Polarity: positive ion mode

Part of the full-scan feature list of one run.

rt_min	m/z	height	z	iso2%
1.86	272.933	5.9e3	-	-
1.86	351.164	5.7e3	-	-
1.86	505.235	4.6e3	1	-
1.86	522.259	3.7e3	-	-
1.86	310.164	5.3e3	2	-
1.86	328.637	4.7e3	2	-
1.87	247.163	4.5e3	-	-
1.87	218.977	4.5e3	-	-
1.87	268.103	3.2e3	-	-
1.87	136.060	8.5e3	-	-
1.87	346.033	8.0e3	2	-
1.87	355.037	7.2e3	-	-
1.87	542.069	6.3e3	-	-
1.87	327.061	5.5e3	2	-
1.87	630.079	4.3e3	1	-
1.87	653.111	3.0e3	-	-
1.88	112.050	5.8e3	-	-
1.88	124.086	5.2e3	-	-
1.88	152.056	1.1e4	-	-
1.88	354.029	6.3e3	-	-
1.88	247.167	4.9e3	-	-
1.89	255.006	3.3e3	-	-
1.89	669.108	3.3e3	-	-
1.89	504.280	3.1e3	-	-
1.90	245.058	5.9e3	-	-
1.90	431.706	5.9e3	2	-
1.90	493.292	3.5e3	-	-
1.90	119.071	8.5e3	-	-
1.90	486.284	6.7e3	2	-
1.90	204.033	6.0e3	-	-
1.90	497.273	4.5e3	2	-
1.91	149.058	1.9e4	1	-
1.91	120.336	1.5e4	-	-
1.91	102.046	1.0e4	-	-
1.91	91.054	9.8e3	1	-
1.91	333.990	8.0e3	-	-
1.91	369.110	7.8e3	-	-
1.91	93.069	6.6e3	-	-
1.91	301.999	6.3e3	-	-
1.91	77.038	5.8e3	-	-
